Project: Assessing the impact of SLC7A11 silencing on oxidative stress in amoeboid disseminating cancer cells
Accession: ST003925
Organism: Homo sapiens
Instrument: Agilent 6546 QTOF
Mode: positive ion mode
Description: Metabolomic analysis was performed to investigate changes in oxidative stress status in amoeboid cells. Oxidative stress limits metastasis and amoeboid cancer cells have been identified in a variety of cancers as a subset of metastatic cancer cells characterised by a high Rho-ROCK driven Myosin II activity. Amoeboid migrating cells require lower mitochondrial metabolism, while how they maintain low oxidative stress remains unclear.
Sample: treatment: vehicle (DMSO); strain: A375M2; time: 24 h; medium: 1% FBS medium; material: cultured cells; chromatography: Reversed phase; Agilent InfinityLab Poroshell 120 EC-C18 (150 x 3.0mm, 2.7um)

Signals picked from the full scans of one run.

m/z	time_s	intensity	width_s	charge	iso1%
1302.403	746	8.1e3	7	2	103
1162.351	746	8.0e3	4	-	-
1042.023	746	7.7e3	6	2	133
1299.392	746	7.6e3	9	2	242
1155.124	746	7.3e3	9	-	-
372.146	747	2.5e4	6	-	-
1460.355	747	1.5e4	6	-	-
1037.522	747	1.4e4	6	-	-
1026.612	747	1.3e4	5	-	-
1293.179	747	1.3e4	15	-	-
1485.327	747	1.2e4	9	-	-
1302.770	747	1.1e4	8	-	-
1485.613	747	1.1e4	8	-	-
1485.473	747	1.0e4	8	-	-
1155.141	747	1.0e4	11	3	182
862.782	747	1.0e4	8	-	-
1315.639	747	9.1e3	14	-	-
1305.394	747	8.9e3	8	-	-
944.386	747	8.3e3	10	-	-
1285.903	747	8.1e3	5	-	-
1465.879	747	7.8e3	8	-	-
1478.498	747	7.5e3	7	-	-
1488.450	747	6.4e3	7	-	-
243.275	748	2.4e4	5	-	-
1034.729	748	1.9e4	13	2	133
1478.185	748	1.9e4	10	-	-
1478.036	748	1.8e4	11	-	-
940.952	748	1.8e4	10	-	-
1293.431	748	1.7e4	15	-	-
942.938	748	1.3e4	12	-	-
1315.777	748	1.2e4	12	-	-
1152.580	748	1.2e4	15	-	-
1296.152	748	1.2e4	15	-	-
940.754	748	1.1e4	12	-	-
1155.018	748	1.1e4	9	3	174
1034.747	748	1.1e4	8	-	-
1035.541	748	9.2e3	8	-	-
1296.168	748	9.2e3	15	2	89
943.302	748	9.1e3	9	-	-
1169.246	748	8.7e3	4	-	-
1152.025	748	8.3e3	6	3	184
1477.760	748	8.0e3	15	1	106
1038.726	748	7.7e3	9	-	-
1481.185	748	7.2e3	6	-	-
1293.411	749	3.2e4	12	-	-
1035.034	749	3.2e4	11	-	-
1034.933	749	3.2e4	10	-	-
425.378	749	3.0e4	6	1	35
1293.287	749	2.7e4	12	2	87
941.029	749	2.2e4	14	-	-
1149.593	749	2.0e4	13	3	195
940.850	749	1.9e4	8	-	-
1037.226	749	1.6e4	8	-	-
941.304	749	1.5e4	8	-	-
1037.433	749	1.5e4	9	-	-
1037.327	749	1.5e4	12	-	-
1478.340	749	1.4e4	13	-	-
1149.475	749	1.3e4	10	3	281
1278.186	749	1.3e4	9	-	-
1037.345	749	1.3e4	7	-	-
1296.282	749	1.3e4	9	-	-
1035.432	749	1.2e4	15	-	-
1478.458	749	1.2e4	14	-	-
1477.888	749	1.2e4	12	-	-
1152.595	749	1.2e4	10	-	-
1293.032	749	1.1e4	15	-	-
942.853	749	1.1e4	12	-	-
1315.402	749	1.1e4	9	-	-
943.211	749	1.1e4	9	-	-
1478.600	749	1.0e4	7	-	-
1169.358	749	1.0e4	14	-	-
1315.537	749	9.9e3	8	-	-
1315.657	749	9.9e3	10	-	-
1296.410	749	9.5e3	13	-	-
1296.533	749	9.5e3	11	-	-
1153.911	749	9.2e3	10	1	95
1035.524	749	8.9e3	13	-	-
1169.579	749	8.9e3	12	-	-
1154.488	749	8.8e3	9	-	-
1154.135	749	8.5e3	11	3	121
1481.321	749	8.2e3	4	-	-
1154.031	749	8.1e3	11	-	-
1477.923	749	7.9e3	7	-	-
1037.629	749	7.8e3	12	-	-
1171.809	749	7.4e3	8	-	-
1293.063	749	7.3e3	11	-	-
1280.926	749	7.1e3	5	-	-
1169.376	749	7.0e3	5	-	-
1036.829	749	6.9e3	8	-	-
1503.328	749	6.4e3	6	-	-
1035.133	750	3.0e4	11	-	-
1034.832	750	2.6e4	10	2	87
941.211	750	2.3e4	10	-	-
940.940	750	2.3e4	9	-	-
941.121	750	2.1e4	11	-	-
1037.134	750	2.0e4	14	-	-
1293.911	750	2.0e4	12	-	-
1152.255	750	1.9e4	11	-	-
1277.807	750	1.8e4	7	-	-
1478.322	750	1.7e4	10	-	-
